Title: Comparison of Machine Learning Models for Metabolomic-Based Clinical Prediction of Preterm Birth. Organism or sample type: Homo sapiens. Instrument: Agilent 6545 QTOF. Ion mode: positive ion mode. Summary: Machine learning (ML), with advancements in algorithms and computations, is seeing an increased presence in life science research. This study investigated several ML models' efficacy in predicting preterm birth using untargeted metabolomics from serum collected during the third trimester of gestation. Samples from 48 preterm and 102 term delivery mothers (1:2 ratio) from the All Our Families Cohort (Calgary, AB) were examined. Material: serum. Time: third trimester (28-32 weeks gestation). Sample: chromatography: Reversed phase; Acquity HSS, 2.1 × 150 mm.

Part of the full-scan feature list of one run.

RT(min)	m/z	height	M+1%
1.91	157.046	2.0e3	-
1.91	99.033	8.0e2	-
1.92	116.016	4.9e3	-
1.92	275.109	2.4e3	-
1.92	176.127	1.1e3	-
1.93	259.078	3.0e3	11
1.93	293.146	1.5e3	21
1.94	90.091	1.9e3	-
1.94	210.073	1.6e3	-
1.94	202.107	6.1e2	-
1.95	171.020	3.6e3	-
1.95	235.034	3.0e3	-
1.95	149.037	7.0e2	-
1.95	124.544	6.8e2	-
1.96	147.003	4.7e3	-
1.96	223.105	3.3e3	11
1.96	141.071	2.5e3	-
1.96	189.123	2.2e3	-
1.96	196.094	7.4e2	-
1.97	100.075	2.1e3	-
1.97	269.112	1.5e3	-
1.97	184.058	1.0e3	-
1.97	93.010	6.6e2	-
1.97	113.523	2.2e3	-
1.98	184.094	1.0e3	-
1.98	303.103	7.4e2	-
1.98	181.057	6.8e2	-
1.98	273.093	1.0e3	-
1.99	139.034	3.4e3	-
1.99	277.058	1.2e3	-
1.99	166.039	9.4e2	-
1.99	225.073	7.2e2	-
2.00	217.038	8.9e2	-
2.00	231.017	9.7e2	-
2.01	145.034	7.9e2	-
2.01	162.057	7.3e2	-
2.01	245.063	6.1e2	-
2.02	182.079	1.3e3	-
2.02	204.123	2.2e3	-
2.03	212.089	4.8e3	9
2.03	172.133	1.8e3	-
2.03	247.072	9.3e2	-
2.04	183.062	1.3e3	-
2.04	122.964	8.0e2	-
2.05	228.573	7.8e2	-
2.05	418.191	5.0e3	15
2.05	201.073	1.9e3	-
2.05	234.133	1.6e3	-
2.06	253.117	2.5e3	15
2.06	246.133	6.2e2	-
2.07	239.077	1.1e3	-
2.07	195.063	8.2e2	-
2.08	88.076	1.3e3	-
2.09	147.076	6.2e2	-
2.11	181.133	1.1e3	-
2.11	144.048	6.4e2	-
2.12	141.958	3.3e3	-
2.12	159.065	7.5e2	-
2.13	262.127	9.6e2	-
2.14	122.096	1.3e3	-
2.14	97.969	7.4e2	-
2.16	156.026	9.5e2	-
2.17	156.063	6.5e2	-
2.17	89.507	4.5e3	-
2.17	198.074	1.1e3	-
2.18	168.063	3.7e3	-
2.18	187.093	1.3e3	-
2.19	166.048	6.6e2	-
2.19	289.124	1.2e3	-
2.21	210.112	7.3e2	-
2.21	191.079	1.3e3	-
2.21	101.060	1.3e3	-
2.22	227.052	2.5e3	-
2.23	124.028	3.6e3	-
2.23	350.083	1.1e3	-
2.24	99.044	4.0e3	-
2.24	299.047	1.8e3	-
2.24	277.065	1.6e3	-
2.24	136.028	1.3e3	-
2.24	162.091	8.5e2	-
2.25	155.001	5.0e3	-
2.25	247.048	3.2e3	9
2.25	98.518	2.0e3	-
2.25	240.083	9.5e2	-
2.25	212.000	8.5e2	-
2.26	139.036	3.1e3	-
2.27	157.047	4.6e3	-
2.27	193.045	7.1e2	-
2.27	267.133	2.3e3	-
2.28	90.507	8.2e2	-
2.28	98.059	6.8e2	-
2.28	113.060	6.4e2	-
2.31	228.969	6.7e2	-
2.32	204.123	9.2e2	-
2.34	158.081	7.6e2	-
2.35	247.128	1.0e3	-
2.37	180.063	9.7e2	-
2.37	155.068	8.3e2	-
2.38	81.520	1.1e3	-
2.38	156.063	1.4e3	-
